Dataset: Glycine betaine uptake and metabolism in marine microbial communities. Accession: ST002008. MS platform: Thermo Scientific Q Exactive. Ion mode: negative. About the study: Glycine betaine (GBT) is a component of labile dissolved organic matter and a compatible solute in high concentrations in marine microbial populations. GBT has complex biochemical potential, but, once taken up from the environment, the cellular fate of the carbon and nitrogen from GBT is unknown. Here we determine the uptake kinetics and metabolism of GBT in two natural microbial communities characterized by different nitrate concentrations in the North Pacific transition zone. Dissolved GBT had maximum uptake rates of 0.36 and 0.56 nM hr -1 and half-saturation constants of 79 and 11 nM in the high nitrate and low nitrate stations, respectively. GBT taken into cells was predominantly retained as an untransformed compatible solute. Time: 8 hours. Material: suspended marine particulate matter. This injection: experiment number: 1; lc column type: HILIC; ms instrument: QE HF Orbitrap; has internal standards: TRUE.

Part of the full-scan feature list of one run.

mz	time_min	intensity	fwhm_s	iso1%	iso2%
69.0082	0.08	6.3e5	6	-	-
72.9919	0.08	6.0e5	7	-	-
96.0079	0.08	6.0e5	4	-	-
115.0025	0.08	5.6e5	8	-	-
165.0186	0.08	5.3e5	4	-	-
72.0079	0.08	5.1e5	22	-	-
87.0076	0.08	4.6e5	11	-	-
88.0028	0.08	4.3e5	8	-	-
100.0393	0.08	3.9e5	33	-	-
115.9196	0.08	3.3e5	4	-	-
152.0457	0.08	3.1e5	7	-	-
140.0457	0.08	3.0e5	4	-	-
84.0192	0.08	2.7e5	5	-	-
164.0823	0.08	2.2e5	4	-	-
169.0511	0.08	1.5e5	4	-	-
99.0076	0.08	1.5e5	5	-	-
154.0617	0.08	1.3e5	3	-	-
68.9945	0.08	1.3e5	4	-	-
73.0157	0.08	1.2e5	4	-	-
137.0234	0.08	7.7e4	4	-	-
109.9987	0.08	7.1e4	4	-	-
152.0343	0.08	5.1e4	4	-	-
146.9650	0.12	4.7e5	5	-	-
139.9371	0.12	4.6e5	4	-	-
118.9171	0.12	4.6e5	5	-	-
122.9665	0.12	4.2e5	7	-	-
112.9845	0.12	3.9e5	6	-	-
91.0209	0.12	3.6e5	31	-	-
201.9056	0.12	1.6e5	10	-	-
165.0401	0.12	1.3e5	8	-	-
129.0182	0.12	1.2e5	6	-	-
112.0029	0.12	8.1e4	5	-	-
89.0231	0.13	9.4e4	6	-	-
82.0286	0.15	5.2e5	4	-	-
120.0556	0.15	5.1e5	5	-	-
68.0130	0.15	4.6e5	5	-	-
131.0351	0.15	3.7e5	5	-	-
114.0185	0.15	3.4e5	9	-	-
112.9982	0.15	3.2e5	19	-	-
256.8465	0.15	1.9e5	18	-	-
166.9567	0.16	1.8e5	41	-	-
178.9023	0.18	3.8e5	43	-	-
156.9203	0.18	1.7e5	38	-	-
390.8320	0.20	1.7e5	12	-	-
193.0501	0.20	1.5e5	11	-	-
117.0182	0.21	5.8e5	20	-	-
278.8283	0.25	1.3e5	6	-	-
84.0079	0.25	1.3e5	9	-	-
456.8040	0.25	1.1e5	9	-	-
95.0239	0.25	1.0e5	10	-	-
244.8748	0.26	3.6e5	44	-	-
350.8394	0.26	1.9e5	35	-	-
145.9827	0.26	9.4e4	9	-	-
80.0106	0.28	3.7e5	44	-	-
284.8675	0.28	3.0e5	11	-	-
227.2015	0.28	1.2e5	12	-	-
336.3276	0.28	1.1e5	12	-	-
60.9670	0.31	3.2e5	16	-	-
115.0390	0.32	1.7e5	51	-	-
60.9778	0.34	1.8e5	23	-	-
134.0350	0.34	1.6e5	7	-	-
61.0042	0.38	2.0e5	12	-	-
228.1429	0.38	2.0e5	7	-	-
440.8606	0.39	1.3e5	15	-	-
164.0345	0.41	1.2e5	20	-	-
72.9919	0.41	1.0e5	7	-	-
120.0556	0.44	3.9e5	9	-	-
210.0591	0.44	3.8e5	27	-	-
214.0806	0.44	2.4e5	25	-	-
400.8684	0.45	2.7e5	38	-	-
390.8325	0.47	1.5e5	9	-	-
110.0349	0.50	1.3e5	11	-	-
128.0344	0.50	9.9e4	12	-	-
154.0866	0.53	1.1e5	8	-	-
165.0186	0.53	1.1e5	10	-	-
228.1308	0.55	1.8e5	11	-	-
95.0239	0.57	1.7e5	9	-	-
193.0501	0.57	1.5e5	20	-	-
141.0005	0.57	1.4e5	32	-	-
60.9570	0.58	2.4e5	20	-	-
87.0076	0.60	1.4e5	41	-	-
90.9702	0.60	1.2e5	10	-	-
228.1262	0.61	2.1e5	8	-	-
92.0494	0.63	2.0e5	33	-	-
130.0401	0.64	6.1e5	6	-	-
118.0401	0.64	5.7e5	6	-	-
105.0447	0.64	5.6e5	9	-	-
120.0557	0.64	5.2e5	7	-	-
121.0509	0.64	4.0e5	7	-	-
186.0781	0.64	3.9e5	8	-	-
136.0507	0.64	3.1e5	20	-	-
150.0664	0.64	3.0e5	14	-	-
143.9147	0.64	1.6e5	59	-	-
115.0026	0.66	1.7e5	10	-	-
129.0911	0.66	1.4e5	21	-	-
300.9799	0.68	2.1e5	11	-	-
228.1218	0.68	1.9e5	7	-	-
334.8966	0.71	3.1e5	107	-	-
440.8609	0.71	1.4e5	12	-	-
107.0433	0.73	3.7e5	11	-	-
390.8324	0.74	1.3e5	8	-	-
228.1166	0.76	1.8e5	6	-	-
60.9732	0.79	1.6e5	14	-	-
60.9743	0.80	1.8e5	6	-	-
61.0096	0.80	1.5e5	10	-	-
239.1400	0.80	1.1e5	5	-	-
146.9650	0.80	1.0e5	11	-	-
171.0669	0.82	4.6e5	4	-	-
133.0510	0.82	4.4e5	6	-	-
131.0354	0.82	4.2e5	12	-	-
134.0350	0.82	3.7e5	9	-	-
159.0668	0.82	2.5e5	8	-	-
228.1114	0.84	2.0e5	7	-	-
60.9667	0.85	3.6e5	10	-	-
156.9203	0.85	9.9e4	10	-	-
61.0170	0.88	4.8e5	10	-	-
61.0036	0.88	3.4e5	12	-	-
60.9792	0.90	2.2e5	54	-	-
90.9702	0.92	1.2e5	11	-	-
61.0044	0.93	2.6e5	32	-	-
60.9748	0.95	1.4e5	9	-	-
103.9978	0.95	9.7e4	9	-	-
210.0591	0.96	3.6e5	14	-	-
158.0075	0.96	3.3e5	46	-	-
136.8908	0.96	1.0e5	7	-	-
145.9826	0.96	8.3e4	8	-	-
82.0399	0.98	6.0e5	9	-	-
82.0287	0.98	4.3e5	8	-	-
68.0130	0.98	3.7e5	6	-	-
81.0446	0.98	3.1e5	4	-	-
96.0080	0.98	1.6e5	18	-	-
107.0240	0.98	1.3e5	16	-	-
72.9919	0.98	1.2e5	15	-	-
146.0238	0.98	1.0e5	8	-	-
60.9789	1.01	2.7e5	26	-	-
336.3275	1.01	1.0e5	14	-	-
228.1024	1.04	2.1e5	14	-	-
92.0494	1.04	1.6e5	36	-	-
61.0038	1.06	5.7e5	9	-	-
283.6376	1.06	1.1e5	16	-	-
213.0739	1.10	3.0e5	5	-	-
115.0391	1.10	1.3e5	18	-	-
228.0958	1.12	1.7e5	14	-	-
90.9702	1.12	1.2e5	8	-	-
157.0116	1.14	1.1e5	12	-	-
390.8324	1.15	9.0e4	5	-	-
136.0507	1.17	3.9e5	6	-	-
111.0553	1.17	3.4e5	11	-	-
131.0353	1.17	3.3e5	10	-	-
114.0185	1.17	2.6e5	3	-	-
122.0349	1.17	1.8e5	13	-	-
99.0188	1.17	1.5e5	7	-	-
60.9565	1.20	3.5e5	62	-	-
336.3276	1.20	1.6e5	23	-	-
136.8908	1.25	1.7e5	15	-	-
138.0187	1.25	1.4e5	9	-	-
68.0130	1.27	2.7e5	14	-	-
87.0076	1.27	1.3e5	11	-	-
227.2015	1.28	1.5e5	76	-	-
115.0026	1.28	1.3e5	6	-	-
440.8613	1.30	1.6e5	14	-	-
133.0510	1.31	5.3e5	5	-	-
105.0447	1.31	5.0e5	12	-	-
148.0507	1.31	4.8e5	5	-	-
92.0242	1.31	4.6e5	5	-	-
150.0664	1.31	4.5e5	7	-	-
134.0350	1.31	4.4e5	9	-	-
163.0617	1.31	4.3e5	7	-	-
226.0542	1.31	2.7e5	65	-	-
129.0911	1.31	1.2e5	33	-	-
61.9982	1.33	1.9e5	10	-	-
188.9388	1.34	4.6e5	128	-	-
107.0240	1.39	1.9e5	6	-	-
173.0824	1.39	1.2e5	10	-	-
99.0189	1.39	1.1e5	9	-	-
195.9054	1.39	9.1e4	7	-	-
61.0042	1.41	4.1e5	4	-	-
60.9790	1.41	3.5e5	18	-	-
145.0511	1.42	4.0e5	6	-	-
105.0447	1.42	2.7e5	6	-	-
138.0187	1.42	1.6e5	11	-	-
138.0663	1.42	1.4e5	7	-	-
123.9011	1.44	1.2e5	7	-	-
80.9156	1.44	9.2e4	8	-	-
76.9688	1.46	1.1e5	12	-	-
109.9409	1.46	8.2e4	7	-	-
65.0134	1.49	1.7e5	12	-	-
90.9702	1.49	1.3e5	8	-	-
114.0186	1.49	1.2e5	8	-	-
165.0188	1.50	8.7e4	11	-	-
130.0401	1.52	3.2e5	9	-	-
175.0617	1.52	1.7e5	9	-	-
154.0866	1.52	1.6e5	24	-	-
131.0353	1.54	3.1e5	13	-	-
61.0105	1.54	1.5e5	22	-	-
228.0807	1.55	1.9e5	11	-	-
105.9348	1.57	9.2e4	5	-	-
60.9567	1.58	3.3e5	28	-	-
164.0345	1.62	1.7e5	14	-	-
146.9651	1.63	1.8e5	54	-	-
90.9702	1.63	1.3e5	20	-	-
256.2364	1.65	2.6e5	27	-	-
294.9038	1.66	3.4e5	126	-	-
228.0763	1.68	1.9e5	18	-	-
72.0079	1.68	1.8e5	13	-	-
283.6373	1.69	8.6e4	7	-	-
103.9978	1.71	1.3e5	35	-	-
228.9317	1.73	5.3e5	147	-	-
157.0511	1.74	1.9e5	6	-	-
61.0040	1.76	3.5e5	8	-	-
184.9372	1.76	1.1e5	12	-	-
144.9638	1.77	5.7e5	8	-	-
165.0187	1.77	1.1e5	8	-	-
60.9670	1.79	3.4e5	27	-	-
109.9409	1.79	1.3e5	10	-	-
300.9797	1.84	1.4e5	12	-	-
336.3276	1.84	1.3e5	18	-	-
60.9573	1.85	2.2e5	11	-	-
213.0738	1.85	2.1e5	10	-	-
68.0130	1.87	4.9e5	9	-	-
111.0553	1.87	3.1e5	9	-	-
110.0348	1.87	2.5e5	10	-	-
148.0507	1.87	2.2e5	19	-	-
72.0079	1.87	1.8e5	18	-	-
96.0080	1.87	1.4e5	36	-	-
128.0342	1.87	8.8e4	10	-	-
139.9373	1.87	8.5e4	10	-	-
228.0705	1.88	2.8e5	26	-	-
239.1291	1.88	1.4e5	8	-	-
241.1446	1.88	1.2e5	4	-	-
99.0188	1.90	2.3e5	11	-	-
129.0911	1.90	1.6e5	33	-	-
123.9010	1.90	1.2e5	14	-	-
440.8617	1.90	9.3e4	8	-	-
82.0399	1.95	5.4e5	9	-	-
162.9816	1.95	5.1e5	6	-	-
120.0557	1.95	3.6e5	9	-	-
92.0242	1.95	3.4e5	10	-	-
121.0509	1.95	3.4e5	7	-	-
118.9915	1.95	2.9e5	6	-	-
133.0510	1.95	2.8e5	9	-	-
95.0239	1.95	1.7e5	8	-	-
177.0774	1.95	1.4e5	8	-	-
60.8695	1.96	5.3e5	7	-	-
130.0400	1.96	3.3e5	6	-	-
146.0238	1.96	1.3e5	16	-	-
166.9567	1.98	1.6e5	82	-	-
199.1699	1.99	2.6e5	24	-	-
201.1491	1.99	1.6e5	7	-	-
105.9348	1.99	1.2e5	14	-	-
87.0076	1.99	1.0e5	20	-	-
61.0270	2.01	3.2e5	51	-	-
141.0004	2.01	1.4e5	6	-	-
187.1335	2.06	3.3e5	6	-	-
249.0322	2.06	2.3e5	6	-	-
90.9702	2.06	1.1e5	7	-	-
117.0182	2.07	1.2e5	11	-	-
253.1447	2.09	1.3e5	10	-	-
193.0995	2.11	1.6e5	8	-	-
165.0402	2.12	6.3e5	7	-	-
171.1383	2.12	6.2e5	9	-	-
173.1176	2.12	6.0e5	7	-	-
209.0945	2.12	4.1e5	6	-	-
134.0350	2.15	5.4e5	7	-	-
163.0617	2.15	4.0e5	10	-	-
147.0667	2.15	3.8e5	5	-	-
158.9110	2.15	3.6e5	14	-	-
60.9670	2.15	3.4e5	23	-	-
150.0665	2.15	3.4e5	10	-	-
169.0864	2.15	1.9e5	18	-	-
177.0775	2.15	1.6e5	12	-	-
141.0005	2.15	1.2e5	5	-	-
139.9371	2.15	9.3e4	13	-	-
221.0818	2.17	2.2e5	8	-	-
199.0970	2.17	1.8e5	12	-	-
109.9408	2.17	1.1e5	7	-	-
160.9106	2.19	3.3e5	7	-	-
89.0416	2.19	1.5e5	4	-	-
61.0089	2.19	1.4e5	12	-	-
221.0487	2.20	3.5e5	7	-	-
227.2016	2.20	1.5e5	35	-	-
82.0286	2.22	3.9e5	12	-	-
68.0130	2.22	2.9e5	26	-	-
99.0188	2.22	1.5e5	4	-	-
115.0390	2.22	1.3e5	7	-	-
111.0553	2.23	2.0e5	15	-	-
124.0506	2.23	1.3e5	13	-	-
227.1287	2.23	9.3e4	10	-	-
159.1019	2.27	4.1e5	8	-	-
96.9589	2.27	1.4e5	8	-	-
143.0704	2.28	1.2e5	8	-	-
101.0233	2.28	9.8e4	6	-	-
213.9635	2.30	2.8e5	7	-	-
112.9845	2.31	4.6e5	9	-	-
228.0630	2.31	1.9e5	21	-	-
90.9702	2.31	1.5e5	9	-	-
109.9409	2.33	1.0e5	5	-	-
225.0075	2.35	5.8e5	8	-	-
98.9479	2.35	1.8e5	15	-	-
60.9566	2.36	3.1e5	26	-	-
165.0186	2.36	1.2e5	14	-	-
178.9023	2.38	1.1e5	23	-	-
187.0970	2.38	1.0e5	5	-	-
155.0706	2.39	2.4e5	11	-	-
199.0066	2.41	4.7e5	7	-	-
228.0580	2.41	2.2e5	14	-	-
296.1424	2.41	1.3e5	9	-	-
168.1022	2.41	1.2e5	6	-	-
185.1176	2.42	2.1e5	13	-	-
171.0668	2.44	5.6e5	5	-	-
120.0557	2.44	5.5e5	4	-	-
121.0509	2.44	5.2e5	4	-	-
133.0510	2.44	4.2e5	5	-	-
123.0553	2.44	4.2e5	5	-	-
170.1181	2.44	1.8e5	14	-	-
138.0663	2.44	1.7e5	23	-	-
111.0553	2.44	1.6e5	6	-	-
90.9702	2.44	1.3e5	5	-	-
61.0052	2.45	3.3e5	20	-	-
61.0036	2.45	2.3e5	17	-	-
325.1868	2.45	2.2e5	7	-	-
148.0697	2.47	1.5e5	11	-	-
137.0235	2.48	3.0e5	7	-	-
180.0330	2.48	2.7e5	7	-	-
281.1608	2.48	2.3e5	8	-	-
149.0760	2.48	1.3e5	12	-	-
167.0195	2.50	2.3e5	7	-	-
171.0114	2.52	5.3e5	7	-	-
217.0173	2.52	4.0e5	8	-	-
246.1135	2.52	3.9e5	7	-	-
61.0359	2.53	3.1e5	46	-	-
181.9911	2.53	2.0e5	10	-	-
228.0549	2.55	1.6e5	14	-	-
101.0233	2.55	1.3e5	14	-	-
201.1492	2.55	1.1e5	5	-	-
173.1176	2.56	3.6e5	5	-	-
237.1344	2.58	1.9e5	6	-	-
129.0547	2.58	1.8e5	15	-	-
120.0556	2.61	6.0e5	4	-	-
121.0508	2.61	5.8e5	5	-	-
105.0446	2.61	5.6e5	4	-	-
130.0400	2.61	5.3e5	6	-	-
171.0666	2.61	5.3e5	4	-	-
131.0353	2.61	4.3e5	6	-	-
134.0350	2.61	4.1e5	6	-	-
147.0667	2.61	3.2e5	6	-	-
189.0772	2.61	2.9e5	10	-	-
186.0780	2.61	2.8e5	13	-	-
124.0506	2.61	2.0e5	7	-	-
242.1761	2.61	1.9e5	6	-	-
183.0661	2.61	1.7e5	14	-	-
110.0348	2.61	1.4e5	20	-	-
60.9566	2.62	3.6e5	61	-	-
241.1081	2.62	2.1e5	7	-	-
100.0393	2.62	1.4e5	54	-	-
227.2013	2.62	1.4e5	9	-	-
146.0238	2.62	1.2e5	16	-	-
211.0736	2.64	3.1e5	7	-	-
149.0599	2.64	2.8e5	6	-	-
154.0865	2.64	2.7e5	6	-	-
175.0969	2.64	2.1e5	19	-	-
96.0080	2.64	1.3e5	25	-	-
241.0846	2.65	1.4e5	5	-	-
170.0815	2.67	1.8e5	6	-	-
206.0326	2.69	6.1e5	4	-	-
591.3442	2.69	5.9e5	3	-	-
187.1334	2.69	5.8e5	4	-	-
74.9896	2.69	5.1e5	4	-	-
451.3293	2.69	4.6e5	4	-	-
514.3246	2.69	4.6e5	4	-	-
199.0971	2.69	3.0e5	7	-	-
60.9672	2.69	2.7e5	12	-	-
569.2651	2.69	2.7e5	4	-	-
187.0609	2.69	2.6e5	7	-	-
92.0204	2.69	2.4e5	4	-	-
93.0002	2.69	2.1e5	7	-	-
201.0765	2.69	1.6e5	12	-	-
169.0863	2.70	4.8e5	5	-	-
143.0704	2.70	4.4e5	5	-	-
159.1019	2.70	4.4e5	4	-	-
189.1127	2.70	4.2e5	4	-	-
173.0814	2.70	3.5e5	5	-	-
167.0867	2.70	3.4e5	5	-	-
217.1079	2.70	3.2e5	5	-	-
187.0970	2.70	3.0e5	6	-	-
201.1126	2.70	2.1e5	8	-	-
127.0503	2.70	1.9e5	6	-	-
228.0508	2.70	1.8e5	28	-	-
197.0815	2.70	1.7e5	5	-	-
125.0598	2.72	4.4e5	4	-	-
61.0272	2.73	3.2e5	24	-	-
209.0453	2.75	2.6e5	6	-	-
65.0133	2.76	2.6e5	17	-	-
90.9702	2.76	2.0e5	29	-	-
222.9146	2.76	1.5e5	7	-	-
112.9845	2.78	1.2e5	4	-	-
60.9787	2.79	2.0e5	19	-	-
118.9258	2.79	1.3e5	16	-	-
125.8986	2.79	1.2e5	9	-	-
60.9790	2.82	3.3e5	23	-	-
